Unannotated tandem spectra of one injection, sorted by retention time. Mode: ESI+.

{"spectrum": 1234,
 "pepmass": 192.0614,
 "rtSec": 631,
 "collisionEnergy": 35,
 "m_z": [150.958, 149.856, 173.974, 164.024, 176.856, 145.988, 119.016, 183.884],
 "intensity": [100, 40, 23, 21, 15, 5, 5, 4]}

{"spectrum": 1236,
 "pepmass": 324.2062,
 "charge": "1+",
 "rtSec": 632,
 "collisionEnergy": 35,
 "m_z": [268.162],
 "intensity": [100]}

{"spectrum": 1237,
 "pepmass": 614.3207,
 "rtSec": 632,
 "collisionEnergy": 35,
 "m_z": [529.980, 595.830, 605.455, 529.192, 550.134, 500.602, 515.584, 493.504, 568.604, 415.049, 450.991, 468.312, 567.717, 567.075],
 "intensity": [100, 76, 66, 43, 35, 33, 28, 27, 26, 22, 22, 19, 18, 9]}

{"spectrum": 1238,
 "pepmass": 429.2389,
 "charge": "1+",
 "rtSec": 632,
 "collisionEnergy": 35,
 "m_z": [411.235, 382.999, 344.947, 235.119, 315.107, 299.211, 347.017, 419.867, 400.861, 357.043, 341.229, 383.831, 129.041, 387.758],
 "intensity": [100, 85, 22, 18, 17, 17, 16, 13, 12, 12, 12, 11, 11, 11]}

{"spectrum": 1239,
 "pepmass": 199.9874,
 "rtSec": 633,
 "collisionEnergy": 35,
 "m_z": [158.939],
 "intensity": [100]}

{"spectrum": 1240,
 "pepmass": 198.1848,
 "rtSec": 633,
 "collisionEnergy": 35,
 "m_z": [83.041, 97.051, 157.005, 80.986, 121.073, 107.025, 69.006, 111.047, 95.111, 180.193, 92.993, 113.964, 151.989, 109.005],
 "intensity": [100, 90, 74, 59, 54, 53, 51, 45, 44, 42, 33, 31, 25, 21]}

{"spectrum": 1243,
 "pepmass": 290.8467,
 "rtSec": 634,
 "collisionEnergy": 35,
 "m_z": [206.896],
 "intensity": [100]}

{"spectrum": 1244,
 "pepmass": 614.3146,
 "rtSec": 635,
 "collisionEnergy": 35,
 "m_z": [529.681, 567.837, 596.165, 530.356, 568.539, 415.110, 505.063, 596.972, 527.457, 545.838, 445.674, 446.743, 461.532, 394.075],
 "intensity": [100, 61, 21, 19, 10, 9, 9, 8, 8, 8, 7, 7, 7, 6]}

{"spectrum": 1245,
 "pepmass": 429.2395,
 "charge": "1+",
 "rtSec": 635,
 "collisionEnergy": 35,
 "m_z": [292.861, 344.928, 276.906, 411.230, 290.913, 342.921, 289.275, 274.762, 383.208, 360.986, 401.153, 293.928, 402.212, 131.069],
 "intensity": [100, 46, 35, 32, 18, 17, 13, 13, 12, 11, 10, 7, 7, 6]}

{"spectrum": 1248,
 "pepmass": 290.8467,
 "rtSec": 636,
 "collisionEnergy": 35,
 "m_z": [206.805],
 "intensity": [100]}

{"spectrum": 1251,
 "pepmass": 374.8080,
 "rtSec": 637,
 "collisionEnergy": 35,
 "m_z": [290.762, 223.047],
 "intensity": [100, 7]}

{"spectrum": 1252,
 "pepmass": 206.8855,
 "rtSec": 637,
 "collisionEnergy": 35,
 "m_z": [188.204, 151.050, 197.128, 189.050, 134.953, 171.085, 131.004, 164.968, 145.088, 109.110],
 "intensity": [100, 100, 69, 51, 38, 29, 22, 17, 16, 7]}

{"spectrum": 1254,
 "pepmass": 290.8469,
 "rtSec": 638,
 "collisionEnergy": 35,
 "m_z": [206.856],
 "intensity": [100]}

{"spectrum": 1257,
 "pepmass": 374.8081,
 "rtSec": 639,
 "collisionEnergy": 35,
 "m_z": [290.760],
 "intensity": [100]}

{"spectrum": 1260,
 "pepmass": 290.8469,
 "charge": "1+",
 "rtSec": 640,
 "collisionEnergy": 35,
 "m_z": [206.840],
 "intensity": [100]}

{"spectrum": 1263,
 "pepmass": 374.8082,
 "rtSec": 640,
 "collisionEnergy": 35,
 "m_z": [290.769],
 "intensity": [100]}

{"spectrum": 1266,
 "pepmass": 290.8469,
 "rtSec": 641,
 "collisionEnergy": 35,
 "m_z": [206.827],
 "intensity": [100]}

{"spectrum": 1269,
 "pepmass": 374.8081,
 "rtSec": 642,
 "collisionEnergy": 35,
 "m_z": [290.832],
 "intensity": [100]}

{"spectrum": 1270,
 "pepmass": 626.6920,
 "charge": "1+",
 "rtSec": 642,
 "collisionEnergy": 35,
 "m_z": [542.591, 458.552],
 "intensity": [100, 14]}

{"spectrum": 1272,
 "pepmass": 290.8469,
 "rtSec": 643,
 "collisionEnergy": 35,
 "m_z": [206.825],
 "intensity": [100]}

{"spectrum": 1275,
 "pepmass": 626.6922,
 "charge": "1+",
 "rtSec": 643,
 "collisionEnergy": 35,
 "m_z": [542.516, 458.559],
 "intensity": [100, 16]}

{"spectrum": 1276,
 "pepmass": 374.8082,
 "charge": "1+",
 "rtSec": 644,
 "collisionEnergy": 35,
 "m_z": [290.767],
 "intensity": [100]}

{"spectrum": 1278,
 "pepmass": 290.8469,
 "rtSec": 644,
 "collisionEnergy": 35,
 "m_z": [206.821],
 "intensity": [100]}

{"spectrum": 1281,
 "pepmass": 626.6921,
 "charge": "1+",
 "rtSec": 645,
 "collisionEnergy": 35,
 "m_z": [542.538, 458.556],
 "intensity": [100, 17]}

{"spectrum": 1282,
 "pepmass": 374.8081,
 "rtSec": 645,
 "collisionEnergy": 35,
 "m_z": [290.762],
 "intensity": [100]}

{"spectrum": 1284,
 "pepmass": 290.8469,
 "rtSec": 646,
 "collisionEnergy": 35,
 "m_z": [206.796],
 "intensity": [100]}

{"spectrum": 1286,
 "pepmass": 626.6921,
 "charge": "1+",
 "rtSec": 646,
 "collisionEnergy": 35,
 "m_z": [542.554],
 "intensity": [100]}

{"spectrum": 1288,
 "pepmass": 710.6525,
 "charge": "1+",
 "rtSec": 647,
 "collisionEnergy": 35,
 "m_z": [542.780, 626.589, 458.523, 684.699, 490.658],
 "intensity": [100, 36, 6, 5, 4]}

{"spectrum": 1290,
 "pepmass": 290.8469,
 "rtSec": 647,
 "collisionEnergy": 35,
 "m_z": [206.783],
 "intensity": [100]}

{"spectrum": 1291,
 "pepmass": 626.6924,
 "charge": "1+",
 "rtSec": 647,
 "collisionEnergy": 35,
 "m_z": [542.562],
 "intensity": [100]}

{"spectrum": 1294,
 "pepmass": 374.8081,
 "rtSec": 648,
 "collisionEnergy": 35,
 "m_z": [290.760],
 "intensity": [100]}

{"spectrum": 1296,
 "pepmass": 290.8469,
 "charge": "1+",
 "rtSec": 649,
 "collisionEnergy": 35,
 "m_z": [206.836],
 "intensity": [100]}

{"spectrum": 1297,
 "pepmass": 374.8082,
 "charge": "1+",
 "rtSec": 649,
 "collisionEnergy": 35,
 "m_z": [290.830],
 "intensity": [100]}

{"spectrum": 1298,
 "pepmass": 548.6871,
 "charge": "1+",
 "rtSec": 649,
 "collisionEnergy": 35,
 "m_z": [464.662, 380.755],
 "intensity": [100, 21]}

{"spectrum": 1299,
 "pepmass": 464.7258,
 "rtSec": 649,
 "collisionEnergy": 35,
 "m_z": [380.731],
 "intensity": [100]}

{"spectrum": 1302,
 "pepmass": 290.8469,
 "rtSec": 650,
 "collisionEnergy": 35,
 "m_z": [206.816],
 "intensity": [100]}

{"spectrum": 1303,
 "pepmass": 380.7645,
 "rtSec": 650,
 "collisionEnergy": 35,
 "m_z": [296.760],
 "intensity": [100]}

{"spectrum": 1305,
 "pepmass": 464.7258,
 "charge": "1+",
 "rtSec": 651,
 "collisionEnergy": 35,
 "m_z": [380.743],
 "intensity": [100]}

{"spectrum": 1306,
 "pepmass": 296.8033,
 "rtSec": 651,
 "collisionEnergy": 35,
 "m_z": [212.836],
 "intensity": [100]}

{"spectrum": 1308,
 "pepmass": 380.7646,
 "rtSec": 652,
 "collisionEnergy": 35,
 "m_z": [296.748],
 "intensity": [100]}

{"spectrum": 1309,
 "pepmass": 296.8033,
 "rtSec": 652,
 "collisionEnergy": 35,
 "m_z": [212.836],
 "intensity": [100]}

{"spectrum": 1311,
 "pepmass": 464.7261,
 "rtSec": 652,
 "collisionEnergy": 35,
 "m_z": [380.732],
 "intensity": [100]}

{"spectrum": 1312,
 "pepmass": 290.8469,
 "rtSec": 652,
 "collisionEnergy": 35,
 "m_z": [206.776],
 "intensity": [100]}

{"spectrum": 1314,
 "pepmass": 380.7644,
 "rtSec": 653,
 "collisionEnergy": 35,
 "m_z": [296.769],
 "intensity": [100]}

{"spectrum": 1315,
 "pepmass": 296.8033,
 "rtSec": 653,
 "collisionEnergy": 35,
 "m_z": [212.815],
 "intensity": [100]}

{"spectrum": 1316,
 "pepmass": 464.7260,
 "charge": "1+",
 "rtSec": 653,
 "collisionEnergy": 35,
 "m_z": [380.696],
 "intensity": [100]}

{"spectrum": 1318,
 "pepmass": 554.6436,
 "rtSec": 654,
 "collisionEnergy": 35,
 "m_z": [470.678, 512.788],
 "intensity": [100, 4]}

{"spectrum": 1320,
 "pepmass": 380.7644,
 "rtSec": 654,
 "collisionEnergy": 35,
 "m_z": [296.788],
 "intensity": [100]}

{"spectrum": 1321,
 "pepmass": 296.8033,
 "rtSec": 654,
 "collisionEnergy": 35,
 "m_z": [212.801],
 "intensity": [100]}

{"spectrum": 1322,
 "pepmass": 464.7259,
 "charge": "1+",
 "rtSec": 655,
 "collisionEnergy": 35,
 "m_z": [380.703],
 "intensity": [100]}

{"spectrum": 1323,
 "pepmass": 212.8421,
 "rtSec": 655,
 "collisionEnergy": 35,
 "m_z": [166.036],
 "intensity": [100]}

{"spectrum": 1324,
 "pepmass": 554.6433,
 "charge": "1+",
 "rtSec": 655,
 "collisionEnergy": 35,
 "m_z": [470.694, 512.707],
 "intensity": [100, 4]}

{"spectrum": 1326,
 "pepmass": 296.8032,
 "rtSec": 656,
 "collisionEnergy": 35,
 "m_z": [212.825],
 "intensity": [100]}

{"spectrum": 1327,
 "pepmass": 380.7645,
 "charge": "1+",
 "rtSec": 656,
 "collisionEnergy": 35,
 "m_z": [296.768],
 "intensity": [100]}

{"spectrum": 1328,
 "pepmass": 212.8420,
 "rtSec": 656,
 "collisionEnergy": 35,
 "m_z": [141.426],
 "intensity": [100]}

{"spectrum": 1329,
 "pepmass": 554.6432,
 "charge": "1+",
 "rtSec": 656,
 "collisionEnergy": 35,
 "m_z": [470.680, 512.704],
 "intensity": [100, 4]}

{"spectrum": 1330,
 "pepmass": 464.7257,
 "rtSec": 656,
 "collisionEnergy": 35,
 "m_z": [380.739],
 "intensity": [100]}

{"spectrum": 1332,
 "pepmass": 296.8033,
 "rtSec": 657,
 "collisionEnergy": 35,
 "m_z": [212.835],
 "intensity": [100]}

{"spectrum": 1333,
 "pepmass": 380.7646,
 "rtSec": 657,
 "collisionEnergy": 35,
 "m_z": [296.792],
 "intensity": [100]}

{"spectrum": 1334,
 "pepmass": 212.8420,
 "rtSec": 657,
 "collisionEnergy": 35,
 "m_z": [127.006],
 "intensity": [100]}

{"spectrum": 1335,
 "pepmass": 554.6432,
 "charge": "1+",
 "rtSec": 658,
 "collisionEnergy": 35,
 "m_z": [470.663, 512.693],
 "intensity": [100, 6]}

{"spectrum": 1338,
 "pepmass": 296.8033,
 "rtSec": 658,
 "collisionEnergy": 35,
 "m_z": [212.788],
 "intensity": [100]}

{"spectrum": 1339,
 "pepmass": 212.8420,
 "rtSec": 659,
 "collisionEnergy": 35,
 "m_z": [102.020, 126.955, 156.390],
 "intensity": [100, 38, 24]}

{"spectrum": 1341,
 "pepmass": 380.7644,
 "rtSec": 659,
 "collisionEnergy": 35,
 "m_z": [296.803],
 "intensity": [100]}

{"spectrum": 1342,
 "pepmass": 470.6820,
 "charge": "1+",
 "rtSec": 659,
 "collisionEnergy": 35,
 "m_z": [386.761],
 "intensity": [100]}

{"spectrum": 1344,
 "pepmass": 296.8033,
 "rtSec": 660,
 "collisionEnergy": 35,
 "m_z": [212.799],
 "intensity": [100]}

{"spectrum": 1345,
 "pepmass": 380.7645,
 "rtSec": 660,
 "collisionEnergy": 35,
 "m_z": [296.782],
 "intensity": [100]}

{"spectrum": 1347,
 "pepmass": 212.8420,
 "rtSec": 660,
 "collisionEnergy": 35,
 "m_z": [111.006, 126.838, 193.789],
 "intensity": [100, 69, 63]}

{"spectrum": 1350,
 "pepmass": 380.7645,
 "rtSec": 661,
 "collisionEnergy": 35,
 "m_z": [296.750, 362.077],
 "intensity": [100, 5]}

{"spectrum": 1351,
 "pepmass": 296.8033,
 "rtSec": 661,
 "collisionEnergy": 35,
 "m_z": [212.823],
 "intensity": [100]}

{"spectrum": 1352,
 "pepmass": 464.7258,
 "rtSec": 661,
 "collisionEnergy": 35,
 "m_z": [380.751],
 "intensity": [100]}

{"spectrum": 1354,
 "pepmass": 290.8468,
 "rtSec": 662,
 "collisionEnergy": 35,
 "m_z": [206.858],
 "intensity": [100]}

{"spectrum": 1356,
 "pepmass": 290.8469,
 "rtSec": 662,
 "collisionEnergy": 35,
 "m_z": [206.833],
 "intensity": [100]}

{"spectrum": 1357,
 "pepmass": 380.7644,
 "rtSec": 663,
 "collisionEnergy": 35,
 "m_z": [296.760, 362.109],
 "intensity": [100, 8]}

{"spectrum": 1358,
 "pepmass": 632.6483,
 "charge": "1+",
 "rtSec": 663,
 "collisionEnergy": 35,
 "m_z": [548.575, 464.707, 380.823],
 "intensity": [100, 33, 8]}

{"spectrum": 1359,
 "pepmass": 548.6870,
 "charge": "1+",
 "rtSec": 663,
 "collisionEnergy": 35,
 "m_z": [380.816, 296.779, 462.701],
 "intensity": [100, 6, 3]}

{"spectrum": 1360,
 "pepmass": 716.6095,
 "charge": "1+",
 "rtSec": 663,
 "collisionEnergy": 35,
 "m_z": [632.428, 629.987, 548.581, 464.511, 542.713],
 "intensity": [100, 6, 5, 4, 4]}

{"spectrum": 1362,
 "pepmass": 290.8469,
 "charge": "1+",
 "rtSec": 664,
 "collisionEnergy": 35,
 "m_z": [206.810],
 "intensity": [100]}

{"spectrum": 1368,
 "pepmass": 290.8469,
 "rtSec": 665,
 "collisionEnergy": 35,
 "m_z": [206.825],
 "intensity": [100]}

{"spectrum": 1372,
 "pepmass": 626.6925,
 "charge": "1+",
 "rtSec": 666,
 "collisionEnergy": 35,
 "m_z": [542.568, 520.773],
 "intensity": [100, 5]}

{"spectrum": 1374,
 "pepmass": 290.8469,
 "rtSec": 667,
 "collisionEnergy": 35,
 "m_z": [206.818],
 "intensity": [100]}

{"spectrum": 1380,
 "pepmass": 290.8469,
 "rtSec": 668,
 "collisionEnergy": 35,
 "m_z": [206.800],
 "intensity": [100]}

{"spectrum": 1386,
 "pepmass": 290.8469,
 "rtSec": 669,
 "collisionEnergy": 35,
 "m_z": [206.825],
 "intensity": [100]}

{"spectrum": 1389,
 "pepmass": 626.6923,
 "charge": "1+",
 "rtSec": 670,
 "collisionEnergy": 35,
 "m_z": [542.498, 458.651, 520.502],
 "intensity": [100, 14, 4]}

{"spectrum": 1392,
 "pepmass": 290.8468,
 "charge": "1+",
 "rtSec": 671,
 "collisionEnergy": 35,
 "m_z": [206.798],
 "intensity": [100]}

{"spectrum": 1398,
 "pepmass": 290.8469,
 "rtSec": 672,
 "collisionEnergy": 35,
 "m_z": [206.832],
 "intensity": [100]}

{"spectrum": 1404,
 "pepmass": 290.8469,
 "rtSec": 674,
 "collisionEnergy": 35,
 "m_z": [206.791],
 "intensity": [100]}

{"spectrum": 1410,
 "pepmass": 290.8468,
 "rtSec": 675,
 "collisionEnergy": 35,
 "m_z": [206.807],
 "intensity": [100]}

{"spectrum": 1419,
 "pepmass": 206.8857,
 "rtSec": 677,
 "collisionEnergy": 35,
 "m_z": [122.832],
 "intensity": [100]}

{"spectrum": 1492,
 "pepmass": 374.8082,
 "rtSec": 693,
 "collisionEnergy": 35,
 "m_z": [290.847],
 "intensity": [100]}

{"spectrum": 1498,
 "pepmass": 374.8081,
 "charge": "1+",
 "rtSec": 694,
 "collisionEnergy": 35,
 "m_z": [290.765],
 "intensity": [100]}

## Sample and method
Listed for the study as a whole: Petroselinum crispum, blank sample
MS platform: LTQ-FT (Thermo Fisher Scientific)
This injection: treatment: cultivation shelf grown; tissue: shoot; organism: Petroselinum crispum; cultivar: Paramount
Dataset: LC-MS analysis of parsley
Accession: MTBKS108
